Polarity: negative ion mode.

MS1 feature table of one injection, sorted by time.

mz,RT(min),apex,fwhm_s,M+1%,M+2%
114.939,15.48,5.3e1,4,-,-
1133.838,15.48,3.8e1,4,-,-
713.524,15.48,2.8e1,7,-,-
145.927,15.48,1.4e1,7,-,-
901.704,15.49,3.6e1,3,-,-
925.232,15.49,2.8e1,7,-,-
272.794,15.49,2.6e1,4,-,-
290.781,15.49,1.8e1,8,-,-
176.866,15.49,1.5e1,10,-,-
919.386,15.49,1.1e1,4,-,-
201.858,15.50,3.6e1,6,-,-
452.340,15.50,1.9e1,7,-,-
287.791,15.50,1.5e1,4,-,-
1120.846,15.51,2.2e1,12,-,-
796.530,15.52,4.8e1,3,-,-
507.384,15.52,1.8e1,6,-,-
483.347,15.52,1.8e1,6,-,-
1134.853,15.53,4.7e1,3,-,-
569.401,15.53,3.3e1,8,-,-
805.630,15.53,3.1e1,7,-,-
480.387,15.53,6.8e1,6,-,-
485.291,15.53,4.3e1,7,-,-
797.521,15.53,2.4e1,4,-,-
183.858,15.53,1.6e1,4,-,-
983.815,15.53,1.2e1,4,-,-
915.692,15.54,4.5e1,4,-,-
887.663,15.54,2.0e1,6,-,-
872.693,15.54,1.9e1,4,-,-
145.932,15.54,1.6e1,6,-,-
169.878,15.54,1.6e1,5,-,-
374.722,15.55,3.3e1,17,-,-
901.685,15.56,3.7e1,5,-,-
293.183,15.56,2.5e1,7,-,-
1119.867,15.56,2.5e1,4,-,-
486.300,15.56,1.7e1,8,-,-
316.782,15.56,1.4e1,3,-,-
709.493,15.57,6.6e1,3,-,-
118.933,15.57,3.2e1,13,-,-
437.359,15.57,2.3e1,5,-,-
1134.865,15.58,4.7e1,4,-,-
749.511,15.58,3.2e1,5,-,-
951.807,15.58,1.6e1,4,-,-
476.198,15.58,1.1e1,6,-,-
451.337,15.59,4.5e1,4,-,-
290.791,15.59,2.0e1,6,-,-
466.339,15.59,1.6e1,5,-,-
697.497,15.60,5.1e1,6,-,-
276.785,15.62,3.6e1,7,-,-
299.783,15.62,2.7e1,8,-,-
466.346,15.62,1.9e1,8,-,-
573.455,15.62,1.5e1,4,-,-
720.548,15.62,1.2e1,4,-,-
185.867,15.63,1.4e1,5,-,-
145.927,15.64,1.1e1,4,-,-
871.683,15.64,3.2e1,6,-,-
1105.843,15.64,2.3e1,5,-,-
698.509,15.64,2.0e1,5,-,-
483.344,15.64,1.6e1,4,-,-
655.453,15.64,1.1e1,5,-,-
709.483,15.65,8.1e1,8,-,-
775.526,15.65,2.0e1,6,-,-
917.678,15.65,1.3e1,3,-,-
1121.853,15.66,2.1e1,5,-,-
274.796,15.67,4.6e1,12,-,-
201.862,15.67,4.4e1,13,-,-
189.860,15.67,1.5e1,4,-,-
222.844,15.67,1.4e1,4,-,-
628.449,15.68,6.8e1,10,-,-
684.502,15.68,4.0e1,2,-,-
127.933,15.68,1.4e1,5,-,-
126.934,15.68,1.0e1,6,-,-
293.187,15.69,2.7e1,6,-,-
437.351,15.69,2.5e1,7,-,-
1133.849,15.70,4.6e1,4,-,-
902.700,15.70,2.5e1,8,-,-
806.631,15.70,2.1e1,4,-,-
395.265,15.71,4.1e1,7,-,-
197.860,15.71,2.0e1,5,-,-
214.861,15.72,1.3e1,6,-,-
681.500,15.72,1.0e1,4,-,-
216.858,15.74,6.7e1,9,-,-
217.860,15.74,1.9e1,4,-,-
871.667,15.75,4.4e1,7,-,-
997.798,15.75,2.2e1,5,-,-
1120.867,15.75,2.1e1,3,-,-
283.788,15.75,3.2e1,3,-,-
118.931,15.75,2.9e1,12,-,-
709.490,15.76,6.2e1,19,-,-
183.861,15.76,1.9e1,4,-,-
437.351,15.78,3.0e1,4,-,-
452.342,15.78,2.6e1,4,-,-
222.839,15.78,1.4e1,4,-,-
915.693,15.79,5.9e1,8,-,-
1091.850,15.79,1.2e1,6,-,-
184.867,15.80,5.0e1,26,-,-
395.263,15.80,4.8e1,4,-,-
998.800,15.80,1.8e1,4,-,-
765.618,15.80,1.5e1,3,-,-
1133.866,15.81,7.6e1,14,-,-
871.677,15.81,4.1e1,5,-,-
134.898,15.81,3.2e1,23,-,-
719.560,15.81,1.8e1,5,-,-
215.850,15.81,1.6e1,5,-,-
865.557,15.81,1.1e1,4,-,-
357.167,15.82,5.5e1,7,-,-
615.409,15.82,2.6e1,5,-,-
381.286,15.83,3.4e1,10,-,-
136.894,15.83,1.5e1,7,-,-
355.163,15.84,6.6e1,7,-,-
613.415,15.84,4.6e1,5,-,-
872.673,15.84,3.2e1,6,-,-
699.510,15.84,2.0e1,10,-,-
481.350,15.84,1.8e1,6,-,-
991.749,15.84,1.3e1,4,-,-
451.342,15.85,6.5e1,6,-,-
114.938,15.85,5.1e1,39,-,-
125.930,15.85,4.5e1,4,-,-
999.806,15.85,1.2e1,8,-,-
697.503,15.86,5.5e1,27,-,-
901.695,15.86,4.4e1,4,-,-
698.497,15.86,2.7e1,10,-,-
429.090,15.86,2.6e1,4,-,-
551.099,15.86,2.4e1,6,-,-
183.863,15.86,1.6e1,4,-,-
395.271,15.86,4.8e1,4,-,-
925.237,15.86,3.3e1,12,-,-
713.197,15.86,2.3e1,3,-,-
553.083,15.86,1.9e1,3,-,-
572.438,15.87,4.5e1,4,-,-
807.483,15.87,2.7e1,6,-,-
452.336,15.88,2.7e1,4,-,-
201.861,15.89,5.0e1,9,-,-
805.628,15.89,4.4e1,11,-,-
102.938,15.89,2.9e1,25,-,-
1033.546,15.89,2.4e1,3,-,-
218.830,15.89,1.7e1,5,-,-
172.872,15.89,9.1e0,5,-,-
961.598,15.90,8.1e1,3,-,-
202.863,15.90,1.9e1,3,-,-
849.502,15.90,1.4e1,5,-,-
1031.534,15.91,7.9e1,4,-,-
684.511,15.91,4.7e1,5,-,-
888.533,15.91,2.6e1,4,-,-
355.154,15.91,2.2e1,4,-,-
929.687,15.91,1.6e1,3,-,-
216.857,15.91,5.7e1,10,-,-
795.544,15.91,2.9e1,10,-,-
760.588,15.91,2.2e1,9,-,-
272.798,15.92,1.9e1,5,-,-
1107.886,15.92,1.9e1,5,-,-
1133.851,15.93,7.3e1,5,-,-
901.711,15.93,4.7e1,3,-,-
1120.859,15.93,3.9e1,8,-,-
325.190,15.93,2.2e1,10,-,-
739.526,15.93,2.1e1,6,-,-
613.456,15.93,1.9e1,10,-,-
284.799,15.93,1.6e1,4,-,-
1089.796,15.93,1.6e1,4,-,-
1031.545,15.94,8.0e1,10,78,-
479.374,15.94,3.8e1,10,-,-
711.513,15.94,3.7e1,3,-,-
806.639,15.94,3.0e1,6,-,-
198.875,15.94,1.7e1,3,-,-
465.344,15.95,7.8e1,8,-,-
914.602,15.95,5.9e1,7,-,-
872.691,15.95,3.1e1,4,-,-
118.935,15.95,2.6e1,9,-,-
885.711,15.95,1.7e1,3,-,-
727.542,15.95,1.4e1,4,-,-
1119.854,15.96,4.6e1,9,-,-
283.787,15.96,3.1e1,14,-,-
1027.587,15.96,2.7e1,3,95,-
847.512,15.97,4.1e1,6,-,-
950.577,15.97,1.0e1,4,-,-
961.603,15.97,8.1e1,6,-,-
807.468,15.97,2.5e1,4,-,-
873.692,15.97,2.2e1,4,-,-
174.867,15.98,2.5e1,6,-,-
765.617,15.98,2.0e1,3,-,-
217.853,15.98,1.8e1,5,-,-
481.343,15.98,1.8e1,9,-,-
572.431,15.99,4.8e1,7,-,-
167.873,15.99,9.1e0,9,-,-
887.535,16.00,3.7e1,8,-,-
523.346,16.00,1.8e1,10,-,-
276.790,16.00,1.4e1,5,-,-
1119.871,16.01,4.1e1,5,-,-
902.705,16.01,3.3e1,4,-,-
763.581,16.01,3.2e1,4,-,-
202.861,16.01,2.0e1,6,-,-
374.725,16.01,1.9e1,7,-,-
467.328,16.02,6.5e1,5,-,-
702.543,16.02,2.0e1,7,-,-
900.669,16.02,1.7e1,4,-,-
438.353,16.02,1.7e1,5,-,-
437.357,16.02,3.4e1,6,-,-
698.517,16.02,2.7e1,3,-,-
197.869,16.02,1.8e1,6,-,-
1001.263,16.02,1.5e1,4,-,-
169.878,16.02,1.1e1,3,-,-
914.601,16.03,4.0e1,4,-,-
915.688,16.04,6.8e1,6,62,-
764.566,16.04,2.0e1,5,-,-
185.866,16.04,1.6e1,3,-,-
556.434,16.04,1.6e1,5,-,-
641.401,16.04,1.6e1,6,-,-
766.619,16.04,1.5e1,3,-,-
381.283,16.05,2.4e1,7,-,-
451.339,16.06,8.6e1,8,-,-
201.862,16.06,6.5e1,26,-,-
925.233,16.06,3.4e1,3,-,-
713.184,16.06,2.5e1,6,-,-
485.292,16.07,5.2e1,5,-,-
216.857,16.07,4.5e1,3,-,-
293.186,16.07,3.7e1,13,-,-
1077.792,16.07,2.3e1,7,65,-
685.496,16.08,5.9e1,3,-,-
669.508,16.08,4.7e1,7,-,-
555.424,16.08,4.3e1,5,-,-
283.785,16.08,3.4e1,4,-,-
627.439,16.08,3.1e1,6,-,-
183.864,16.08,2.1e1,4,-,-
1064.781,16.08,1.7e1,5,-,-
713.197,16.08,2.9e1,4,-,-
355.155,16.08,1.2e1,6,-,-
1119.839,16.09,4.5e1,6,-,-
521.332,16.09,4.3e1,6,-,-
872.679,16.09,3.4e1,11,-,-
118.932,16.09,2.1e1,7,-,-
983.788,16.09,2.0e1,5,-,-
174.865,16.09,1.8e1,4,-,-
705.521,16.09,1.6e1,5,-,-
733.495,16.09,1.4e1,4,-,-
805.623,16.10,4.9e1,6,-,-
222.843,16.10,2.2e1,12,-,-
1063.759,16.10,2.1e1,5,-,-
136.896,16.10,1.8e1,6,-,-
1131.839,16.11,1.3e1,4,-,-
223.843,16.11,1.2e1,5,-,-
216.860,16.12,4.8e1,6,-,-
197.863,16.13,1.8e1,7,-,-
423.258,16.13,5.3e1,3,-,-
883.683,16.13,2.2e1,7,-,-
486.294,16.13,1.5e1,5,-,-
467.333,16.14,3.4e1,5,-,-
299.268,16.14,9.8e0,6,-,-
765.620,16.15,2.2e1,6,-,-
699.520,16.15,2.2e1,3,-,-
1089.814,16.15,2.1e1,7,-,-
642.432,16.15,1.7e1,5,-,-
821.588,16.15,1.0e1,5,-,-
466.343,16.16,3.4e1,5,-,-
979.763,16.16,2.0e1,5,-,-
451.340,16.17,8.7e1,6,-,-
1120.864,16.17,4.4e1,6,-,-
872.661,16.17,4.3e1,3,-,-
952.805,16.17,2.8e1,6,-,-
453.344,16.18,3.1e1,8,-,-
1136.864,16.18,2.9e1,5,-,-
325.188,16.18,2.8e1,7,-,-
712.486,16.18,2.0e1,5,-,-
885.690,16.18,1.9e1,6,-,-
713.501,16.18,1.8e1,3,-,-
217.851,16.18,1.6e1,5,-,-
409.282,16.19,4.4e1,5,-,-
763.584,16.19,4.1e1,7,-,-
917.686,16.19,2.6e1,4,-,-
125.933,16.19,5.2e1,62,-,-
1107.845,16.19,3.0e1,7,-,-
765.610,16.19,2.5e1,9,-,-
183.861,16.19,1.9e1,5,-,-
759.610,16.20,1.8e1,6,-,-
132.931,16.20,1.5e1,3,-,-
274.787,16.20,1.4e1,5,-,-
1073.775,16.20,1.0e1,4,-,-
184.868,16.21,5.7e1,25,-,-
1149.852,16.21,2.3e1,8,-,-
909.714,16.21,1.9e1,7,-,-
1092.854,16.21,1.7e1,4,-,-
134.900,16.22,4.0e1,19,-,-
806.628,16.22,3.3e1,5,-,-
925.234,16.22,2.4e1,4,-,-
136.899,16.22,1.6e1,3,-,-
1065.780,16.22,1.6e1,5,-,-
657.520,16.23,4.3e1,5,-,-
1148.883,16.23,3.3e1,6,-,-
169.878,16.23,1.5e1,4,-,-
395.265,16.24,5.3e1,3,-,-
669.520,16.24,4.6e1,4,-,-
452.330,16.24,2.9e1,4,-,-
198.868,16.24,2.6e1,5,-,-
1440.090,16.24,1.2e1,5,-,-
951.772,16.24,4.4e1,6,-,-
698.512,16.24,4.1e1,4,-,-
699.523,16.24,3.0e1,4,-,-
759.632,16.24,1.8e1,4,-,-
915.699,16.25,7.5e1,16,-,-
102.941,16.26,3.2e1,7,-,-
1119.856,16.27,7.3e1,12,-,-
218.831,16.27,1.8e1,5,-,-
1107.849,16.28,3.3e1,5,-,-
713.190,16.28,2.1e1,4,-,-
218.838,16.28,2.0e1,5,-,-
136.895,16.28,1.5e1,6,-,-
1117.854,16.28,1.4e1,6,-,-
293.183,16.29,3.2e1,6,-,-
782.438,16.29,1.8e1,4,-,-
1006.767,16.29,1.4e1,3,-,-
760.564,16.30,5.0e1,4,-,-
485.289,16.30,4.3e1,7,-,-
134.897,16.30,3.4e1,12,-,-
467.347,16.30,3.0e1,5,-,-
712.541,16.30,2.0e1,5,-,-
1117.832,16.30,1.9e1,5,-,-
885.690,16.30,1.8e1,6,-,-
931.723,16.30,1.5e1,5,-,-
1120.840,16.30,6.2e1,10,-,-
805.628,16.30,5.4e1,14,-,-
709.486,16.30,4.4e1,5,-,-
807.618,16.30,3.3e1,4,-,-
1049.773,16.30,2.4e1,7,-,-
453.341,16.31,5.7e1,6,-,-
216.859,16.31,3.5e1,6,-,-
698.504,16.31,3.2e1,6,-,-
925.226,16.31,2.6e1,7,-,-
926.237,16.31,2.6e1,9,-,-
981.776,16.31,2.4e1,5,-,-
910.742,16.31,2.2e1,7,-,-
486.300,16.31,1.5e1,5,-,-
1135.864,16.32,7.7e1,14,-,-
917.694,16.32,4.5e1,6,-,-
761.569,16.32,3.1e1,7,-,-
952.785,16.32,3.0e1,5,-,-
889.701,16.32,2.6e1,6,-,-
381.280,16.32,2.6e1,21,-,-
691.537,16.32,2.4e1,4,-,-
1077.793,16.32,2.2e1,4,-,-
763.577,16.33,3.6e1,4,-,-
283.785,16.33,2.7e1,10,-,-
118.932,16.33,2.0e1,5,-,-
1118.857,16.33,1.9e1,5,-,-
913.698,16.34,2.1e1,7,-,-
766.422,16.34,1.1e1,5,-,-
636.258,16.35,6.0e1,4,-,-
888.694,16.35,4.3e1,6,-,-
806.645,16.35,3.1e1,5,-,-
782.427,16.35,2.4e1,3,-,-
102.935,16.35,1.9e1,5,-,-
1162.867,16.35,1.5e1,7,-,-
669.267,16.35,6.2e1,4,-,-
635.256,16.35,4.3e1,4,-,-
685.251,16.35,4.0e1,4,-,-
999.790,16.35,3.5e1,4,-,-
998.813,16.35,3.1e1,12,-,-
102.940,16.35,2.7e1,7,-,-
1064.793,16.35,2.7e1,14,-,-
871.657,16.36,5.5e1,5,-,-
673.270,16.36,4.7e1,3,-,-
711.521,16.36,4.1e1,10,-,-
608.278,16.36,2.7e1,3,-,-
686.238,16.36,2.5e1,3,-,-
216.860,16.36,2.4e1,10,-,-
325.188,16.36,1.9e1,6,-,-
851.428,16.36,1.8e1,4,-,-
671.264,16.37,4.9e1,3,-,-
1034.807,16.37,1.4e1,4,-,-
783.436,16.38,4.9e1,12,-,-
1136.875,16.38,3.7e1,9,-,-
466.345,16.38,3.1e1,15,-,-
1049.802,16.38,2.7e1,6,-,-
1121.847,16.39,5.3e1,10,-,-
959.609,16.39,3.5e1,12,-,-
114.938,16.39,3.4e1,9,-,-
263.167,16.40,2.2e1,4,-,-
965.804,16.40,2.0e1,7,-,-
1093.855,16.40,1.7e1,4,-,-
907.537,16.41,3.1e1,5,-,-
709.488,16.41,4.0e1,6,-,-
955.549,16.41,3.0e1,4,-,-
670.516,16.41,2.9e1,4,-,-
909.731,16.41,2.4e1,4,-,-
1104.785,16.41,1.6e1,4,-,-
1092.851,16.42,2.9e1,5,-,-
784.445,16.42,2.5e1,5,-,-
782.434,16.43,3.1e1,2,-,-
453.340,16.43,2.4e1,3,-,-
1239.908,16.43,2.1e1,4,-,-
699.529,16.44,4.1e1,5,-,-
1147.847,16.44,3.9e1,5,-,-
803.583,16.44,3.0e1,8,-,-
293.180,16.44,2.9e1,5,-,-
1064.809,16.44,2.7e1,3,-,-
123.909,16.44,1.4e1,6,-,-
437.330,16.45,5.4e1,8,-,-
184.867,16.45,3.9e1,4,-,-
1063.792,16.45,3.2e1,9,-,-
136.896,16.45,1.9e1,10,-,-
486.279,16.45,1.6e1,3,-,-
725.522,16.45,1.5e1,5,-,-
160.918,16.45,1.1e1,4,-,-
